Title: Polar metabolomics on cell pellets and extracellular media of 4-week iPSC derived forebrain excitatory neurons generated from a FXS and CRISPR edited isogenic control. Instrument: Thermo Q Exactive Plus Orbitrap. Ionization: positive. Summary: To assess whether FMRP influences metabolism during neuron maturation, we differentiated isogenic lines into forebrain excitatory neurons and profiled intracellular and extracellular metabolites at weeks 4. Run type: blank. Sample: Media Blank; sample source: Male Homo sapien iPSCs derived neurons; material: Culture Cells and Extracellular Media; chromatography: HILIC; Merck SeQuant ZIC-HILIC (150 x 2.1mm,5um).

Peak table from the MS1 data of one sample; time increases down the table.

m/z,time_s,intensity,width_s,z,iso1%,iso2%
260.072,691,8.1e4,62,-,-,-
208.170,691,4.7e4,44,-,-,-
128.090,691,4.1e4,35,-,-,-
212.165,693,4.4e4,58,-,-,-
286.958,693,4.4e4,103,-,-,-
168.066,693,3.4e4,9,-,-,-
78.956,694,6.9e4,84,-,-,-
75.094,694,6.8e4,83,-,-,-
184.133,694,6.2e4,140,-,-,-
209.154,694,4.7e4,57,-,-,-
204.923,694,4.7e4,13,-,-,-
212.085,694,4.4e4,7,-,-,-
112.040,694,4.4e4,39,-,-,-
158.922,694,3.8e4,32,-,-,-
179.118,694,3.3e4,10,-,-,-
147.169,696,4.1e4,45,-,-,-
150.027,696,4.1e4,28,-,-,-
113.060,696,4.0e4,15,-,-,-
149.096,696,3.0e4,25,-,-,-
313.176,697,5.8e4,54,-,-,-
143.118,697,5.7e4,111,-,-,-
290.269,697,5.6e4,68,-,-,-
181.097,697,5.0e4,81,-,-,-
150.078,697,4.1e4,12,-,-,-
157.170,699,1.0e5,54,-,-,-
167.118,699,5.4e4,104,-,-,-
326.280,699,5.0e4,33,-,-,-
157.989,699,4.0e4,44,-,-,-
116.067,699,3.4e4,13,-,-,-
235.080,699,3.1e4,12,-,-,-
213.123,700,6.4e4,148,-,-,-
214.217,700,4.8e4,17,-,-,-
187.144,700,4.6e4,68,-,-,-
87.045,700,4.0e4,23,-,-,-
135.117,700,3.7e4,9,-,-,-
75.064,700,3.6e4,9,-,-,-
188.942,700,3.4e4,10,-,-,-
141.077,702,4.1e4,29,-,-,-
159.100,703,4.5e4,20,-,-,-
292.908,703,4.1e4,38,-,-,-
96.064,703,4.0e4,33,-,-,-
185.129,703,2.9e4,7,-,-,-
188.093,704,4.2e4,25,-,-,-
182.024,704,4.2e4,46,-,-,-
194.154,704,4.1e4,36,-,-,-
340.268,704,3.8e4,32,-,-,-
101.035,704,3.1e4,10,-,-,-
128.144,706,6.2e4,258,-,-,-
117.139,706,5.8e4,80,-,-,-
182.118,706,4.6e4,60,-,-,-
97.065,706,4.6e4,49,-,-,-
161.129,706,4.3e4,12,-,-,-
198.149,706,4.1e4,20,-,-,-
83.050,706,3.6e4,29,-,-,-
139.018,707,7.3e5,97,-,-,-
259.190,707,5.8e4,148,-,-,-
203.184,707,4.4e4,15,-,-,-
133.101,707,4.3e4,17,-,-,-
96.081,709,8.7e5,171,-,-,-
223.955,709,1.2e5,81,-,-,-
167.107,709,5.5e4,120,-,-,-
110.097,709,4.9e4,22,-,-,-
185.184,709,4.1e4,58,-,-,-
195.138,709,4.0e4,36,-,-,-
105.074,709,3.8e4,22,-,-,-
115.076,709,3.7e4,28,-,-,-
173.092,709,3.4e4,6,-,-,-
104.107,710,7.6e5,41,-,-,-
300.645,710,9.0e4,72,-,-,-
239.106,710,6.7e4,12,-,-,-
126.078,710,5.2e4,96,-,-,-
121.084,710,4.8e4,58,-,-,-
280.162,710,4.5e4,9,-,-,-
142.142,710,4.3e4,16,-,-,-
127.062,710,4.0e4,35,-,-,-
163.087,710,3.8e4,17,-,-,-
297.242,710,3.5e4,20,-,-,-
254.175,710,3.3e4,32,-,-,-
168.069,712,6.2e4,33,-,-,-
286.310,712,5.0e4,139,-,-,-
159.157,712,3.6e4,19,-,-,-
178.086,712,3.3e4,12,-,-,-
197.009,713,6.9e4,84,-,-,-
186.912,715,9.5e4,80,-,-,-
173.165,715,4.7e4,48,-,-,-
311.269,715,4.4e4,16,-,-,-
168.066,715,4.0e4,12,-,-,-
124.004,715,3.7e4,10,-,-,-
199.015,715,3.6e4,15,-,-,-
107.071,715,3.3e4,33,-,-,-
130.050,715,3.2e4,12,-,-,-
234.918,716,9.2e4,74,-,-,-
136.112,716,4.5e4,55,-,-,-
161.092,716,4.2e4,25,-,-,-
134.081,716,3.4e4,12,-,-,-
281.164,716,3.2e4,7,-,-,-
126.128,718,7.2e4,191,-,-,-
108.045,718,6.0e4,49,-,-,-
183.113,718,5.2e4,28,-,-,-
212.085,718,4.0e4,17,-,-,-
383.217,718,4.0e4,16,-,-,-
358.233,718,3.8e4,22,-,-,-
204.923,718,3.8e4,22,-,-,-
212.128,718,3.4e4,7,-,-,-
120.973,719,2.1e5,84,-,-,-
790.542,719,6.7e4,9,-,-,-
203.956,719,5.7e4,77,-,-,-
105.070,719,5.3e4,84,-,-,-
145.170,719,3.7e4,26,-,-,-
790.344,720,1.4e5,16,-,-,-
163.033,720,8.2e4,81,-,-,-
136.950,720,7.6e4,78,-,-,-
846.943,720,7.5e4,6,-,-,-
81.070,720,5.9e4,45,-,-,-
166.123,720,5.3e4,133,-,-,-
250.892,720,4.7e4,39,-,-,-
178.108,720,3.7e4,14,-,-,-
209.190,720,3.5e4,25,-,-,-
188.107,720,3.2e4,9,-,-,-
790.612,722,1.2e5,7,-,-,-
226.937,722,1.1e5,74,-,-,-
202.922,722,1.0e5,81,-,-,-
790.478,722,9.2e4,12,-,-,-
185.165,722,4.7e4,54,-,-,-
292.908,722,4.7e4,13,-,-,-
117.091,722,4.2e4,16,-,-,-
221.023,722,4.0e4,22,-,-,-
192.138,722,3.8e4,12,-,-,-
186.944,723,2.5e5,78,-,-,-
221.074,723,6.3e4,87,-,-,-
226.904,723,5.9e4,77,-,-,-
195.974,723,5.8e4,75,-,-,-
911.857,723,5.6e4,7,-,-,-
326.280,723,4.2e4,32,-,-,-
272.185,723,4.2e4,16,-,-,-
122.060,723,4.1e4,22,-,-,-
846.868,725,8.7e4,19,-,-,-
846.655,725,7.4e4,14,-,-,-
374.903,725,5.7e4,43,-,-,-
161.999,725,5.4e4,45,-,-,-
96.958,725,3.4e4,20,-,-,-
137.071,726,1.8e5,39,-,-,-
152.107,726,5.7e4,153,-,-,-
150.027,726,3.9e4,12,-,-,-
139.018,728,7.1e5,92,-,-,-
790.278,728,1.2e5,9,-,-,-
846.725,728,1.2e5,17,-,-,-
154.086,728,6.7e4,163,-,-,-
847.082,728,4.5e4,12,-,-,-
429.279,728,4.4e4,29,-,-,-
173.092,728,4.0e4,13,-,-,-
790.411,729,9.7e4,10,-,-,-
846.797,729,7.2e4,26,-,-,-
302.196,729,6.4e4,155,-,-,-
219.989,729,5.3e4,68,-,-,-
71.069,729,5.2e4,71,-,-,-
198.149,729,4.4e4,19,-,-,-
135.081,729,4.1e4,12,-,-,-
144.928,731,3.2e5,80,-,-,-
101.035,731,4.4e4,29,-,-,-
153.091,731,4.1e4,16,-,-,-
160.901,731,3.8e4,13,-,-,-
133.076,731,3.6e4,12,-,-,-
253.164,732,1.4e5,22,-,-,-
911.933,732,1.0e5,22,-,-,-
847.012,732,8.7e4,20,-,-,-
200.128,732,4.2e4,14,-,-,-
187.144,732,3.8e4,13,-,-,-
273.142,733,3.2e5,20,1,12,-
131.086,733,2.0e5,266,-,-,-
168.946,733,1.1e5,78,-,-,-
105.045,733,8.3e4,117,-,-,-
162.929,733,8.0e4,39,-,-,-
295.124,733,5.8e4,10,-,-,-
129.055,733,4.6e4,52,-,-,-
142.061,733,3.6e4,14,-,-,-
192.175,733,3.5e4,12,-,-,-
182.024,733,3.4e4,22,-,-,-
215.139,735,2.2e5,25,-,-,-
181.031,735,8.6e4,83,-,-,-
202.918,735,5.3e4,77,-,-,-
297.242,735,4.8e4,12,-,-,-
221.017,735,4.5e4,17,-,-,-
160.116,735,3.9e4,22,-,-,-
221.023,735,3.9e4,9,-,-,-
251.174,736,8.9e4,13,-,-,-
82.014,736,7.5e4,96,-,-,-
151.035,736,6.2e4,96,-,-,-
280.984,736,6.0e4,80,-,-,-
165.077,736,4.8e4,14,-,-,-
150.066,738,5.8e4,65,-,-,-
279.101,738,5.6e4,62,-,-,-
117.091,738,4.6e4,7,-,-,-
128.090,738,4.4e4,13,-,-,-
121.084,738,3.8e4,14,-,-,-
145.170,738,3.4e4,10,-,-,-
234.134,739,3.9e5,23,-,-,-
198.113,739,2.1e5,29,-,-,-
252.157,739,9.4e4,26,-,-,-
383.217,739,5.4e4,13,-,-,-
191.093,739,4.9e4,12,-,-,-
141.077,739,4.8e4,12,-,-,-
187.097,739,4.7e4,9,-,-,-
209.154,739,4.6e4,17,-,-,-
232.170,739,4.1e4,12,-,-,-
114.105,739,3.8e4,14,-,-,-
207.101,739,3.6e4,13,-,-,-
216.123,741,8.1e4,36,-,-,-
315.039,741,6.5e4,10,-,-,-
231.069,742,2.8e5,16,-,-,-
297.041,742,9.8e4,12,-,-,-
472.269,742,7.9e4,13,-,-,-
289.041,742,6.9e4,32,-,-,-
247.043,742,4.6e4,13,-,-,-
238.180,742,4.4e4,17,-,-,-
462.248,744,4.4e5,13,1,18,-
212.105,744,7.9e4,26,-,-,-
252.048,744,6.0e4,23,-,-,-
200.165,744,5.6e4,159,-,-,-
173.165,744,4.0e4,20,-,-,-
251.135,745,2.9e5,32,-,-,-
147.106,745,1.8e5,6,-,-,-
286.237,746,6.8e4,23,-,-,-
89.060,746,5.3e4,14,-,-,-
253.133,746,5.2e4,9,-,-,-
212.128,746,4.1e4,13,-,-,-
105.034,746,3.9e4,9,-,-,-
177.113,746,3.8e4,20,-,-,-
147.118,748,2.9e5,17,-,-,-
212.106,748,1.1e5,26,-,-,-
223.169,748,7.6e4,35,-,-,-
183.113,748,5.1e4,23,-,-,-
337.181,749,9.9e4,17,-,-,-
479.123,749,6.4e4,17,-,-,-
133.076,749,6.0e4,22,-,-,-
199.170,749,5.0e4,16,-,-,-
186.124,749,4.8e4,23,-,-,-
192.138,749,4.3e4,7,-,-,-
359.164,751,7.4e5,22,1,15,-
337.169,751,5.4e5,22,-,-,-
112.076,751,3.3e5,20,-,-,-
210.109,751,3.0e5,33,-,-,-
207.051,751,2.4e5,26,-,-,-
331.165,751,1.6e5,20,-,-,-
260.072,751,1.4e5,27,-,-,-
673.344,751,1.4e5,12,-,-,-
289.053,751,1.2e5,23,-,-,-
461.293,751,1.1e5,14,-,-,-
375.138,751,8.7e4,22,-,-,-
402.164,751,8.6e4,24,-,-,-
363.046,751,7.9e4,26,-,-,-
545.249,751,7.5e4,22,-,-,-
121.076,751,7.1e4,179,-,-,-
178.098,751,7.1e4,51,-,-,-
168.123,751,7.0e4,91,-,-,-
528.254,751,6.6e4,10,-,-,-
393.138,751,6.4e4,12,-,-,-
106.066,751,5.7e4,7,-,-,-
87.045,751,5.4e4,42,-,-,-
192.175,751,4.0e4,13,-,-,-
315.188,752,6.8e5,20,1,20,13
250.051,752,6.1e5,27,1,9,-
136.106,752,3.4e5,17,-,-,-
265.139,752,3.4e5,27,-,-,-
365.105,752,3.1e5,27,-,-,-
505.257,752,2.5e5,17,1,41,-
483.276,752,2.1e5,16,1,27,-
521.234,752,9.8e4,19,-,-,-
499.253,752,9.4e4,16,-,-,-
457.128,752,6.8e4,22,-,-,-
603.233,752,6.7e4,12,-,-,-
85.078,752,6.0e4,10,-,-,-
167.118,752,6.0e4,9,-,-,-
195.088,752,5.7e4,36,-,-,-
389.013,752,5.4e4,12,-,-,-
252.137,752,4.7e4,14,-,-,-
215.158,752,4.7e4,91,-,-,-
236.073,752,4.5e4,10,-,-,-
368.221,754,8.0e5,20,1,20,-
153.133,754,5.6e5,17,-,-,-
147.107,754,4.6e5,16,-,-,-
173.129,754,2.5e5,24,-,-,-
147.124,754,1.5e5,17,-,-,-
353.146,754,1.4e5,22,-,-,-
226.086,754,1.4e5,33,-,-,-
315.200,754,1.3e5,16,-,-,-
94.046,754,9.7e4,48,-,-,-
161.096,754,8.9e4,42,-,-,-
339.167,754,8.7e4,20,-,-,-
129.074,754,8.6e4,36,-,-,-
85.065,754,8.1e4,22,-,-,-
159.077,754,7.9e4,45,-,-,-
113.060,754,7.1e4,71,-,-,-
167.082,754,6.7e4,186,-,-,-
433.203,754,6.5e4,20,-,-,-
453.343,754,5.4e4,9,-,-,-
148.110,755,5.2e5,19,-,-,-
101.108,755,2.8e5,20,-,-,-
149.117,755,2.6e5,12,-,-,-
185.069,755,2.3e5,19,-,-,-
527.252,755,2.3e5,16,-,-,-
130.090,755,1.9e5,16,-,-,-
413.164,755,1.9e5,19,-,-,-
293.218,755,1.8e5,16,-,-,-
148.119,755,1.7e5,13,-,-,-
477.270,755,1.2e5,14,-,-,-
147.122,755,1.1e5,19,-,-,-
147.130,755,9.9e4,17,-,-,-
130.077,755,8.9e4,19,-,-,-
625.216,755,8.4e4,10,-,-,-
150.091,755,8.1e4,126,-,-,-
381.079,755,7.9e4,22,-,-,-
155.107,755,7.3e4,210,-,-,-
147.170,755,7.1e4,17,-,-,-
213.094,755,6.8e4,48,-,-,-
157.074,755,6.5e4,30,-,-,-
285.069,755,5.9e4,13,-,-,-
197.129,755,5.5e4,148,-,-,-
205.086,755,4.6e4,26,-,-,-
210.076,755,4.0e4,20,-,-,-
74.061,757,6.9e5,6,-,-,-
194.085,757,2.9e5,35,-,-,-
130.081,757,2.7e5,16,-,-,-
244.098,757,2.5e5,32,-,-,-
147.121,757,2.1e5,14,-,-,-
89.098,757,1.5e5,19,-,-,-
147.126,757,1.4e5,17,-,-,-
130.093,757,1.2e5,14,-,-,-
338.171,757,1.1e5,23,-,-,-
267.059,757,7.9e4,32,-,-,-
263.146,757,6.9e4,24,-,-,-
161.092,757,6.3e4,23,-,-,-
126.103,757,5.9e4,17,-,-,-
291.640,757,5.5e4,29,-,-,-
221.074,757,5.2e4,26,-,-,-
173.092,757,5.1e4,23,-,-,-
150.027,757,4.9e4,22,-,-,-
192.080,758,2.0e5,23,-,-,-
82.066,758,1.7e5,33,-,-,-
435.147,758,1.5e5,23,-,-,-
164.107,758,6.3e4,33,-,-,-
182.024,758,6.1e4,25,-,-,-
85.040,758,5.6e4,77,-,-,-
200.128,758,4.7e4,20,-,-,-
207.101,758,4.4e4,14,-,-,-
267.113,759,1.3e5,30,-,-,-
377.162,759,1.2e5,30,-,-,-
600.283,759,1.2e5,30,-,-,-
235.080,759,7.4e4,26,-,-,-
167.154,759,6.9e4,29,-,-,-
153.091,759,6.3e4,30,-,-,-
250.101,759,6.0e4,22,-,-,-
211.072,759,5.8e4,30,-,-,-
423.183,759,4.9e4,10,-,-,-
91.095,759,4.7e4,14,-,-,-
187.108,759,3.8e4,6,-,-,-
230.175,759,3.7e4,7,-,-,-
582.272,761,9.9e4,50,-,-,-
206.067,761,7.9e4,166,-,-,-
123.081,761,4.6e4,19,-,-,-
249.067,762,1.9e5,25,-,-,-
399.156,762,1.1e5,30,-,-,-
271.143,762,7.5e4,30,-,-,-
178.035,762,6.4e4,33,-,-,-
209.075,764,3.6e5,36,-,-,-
311.035,764,1.6e5,30,-,-,-
225.052,764,6.6e4,32,-,-,-
165.102,764,6.5e4,90,-,-,-
297.041,765,1.0e5,19,-,-,-
266.079,765,1.0e5,39,-,-,-
315.039,765,7.7e4,13,-,-,-
385.028,765,6.9e4,12,-,-,-
166.123,765,6.1e4,16,-,-,-
453.343,765,5.1e4,9,-,-,-
142.061,765,4.6e4,23,-,-,-
70.066,767,5.1e5,16,-,-,-
203.007,767,7.7e4,26,-,-,-
213.123,767,5.9e4,78,-,-,-
178.098,767,4.4e4,10,-,-,-
247.043,768,6.4e4,17,-,-,-
108.045,768,6.2e4,13,-,-,-
185.128,768,5.1e4,9,-,-,-
142.098,768,4.6e4,17,-,-,-
280.169,768,3.9e4,9,-,-,-
168.069,769,1.1e5,22,-,-,-
186.149,769,5.2e4,42,-,-,-
195.138,769,3.8e4,16,-,-,-
181.031,771,5.9e4,17,-,-,-
200.165,771,5.8e4,42,-,-,-
78.956,771,4.9e4,9,-,-,-
284.961,771,4.0e4,13,-,-,-
70.066,772,5.6e5,6,-,-,-
268.104,772,6.1e4,20,-,-,-
201.160,772,5.8e4,146,-,-,-
110.097,772,5.4e4,19,-,-,-
238.180,772,5.3e4,12,-,-,-
202.922,772,5.0e4,9,-,-,-
96.056,772,4.9e4,17,-,-,-
163.033,772,4.3e4,13,-,-,-
175.141,774,8.5e4,9,-,-,-
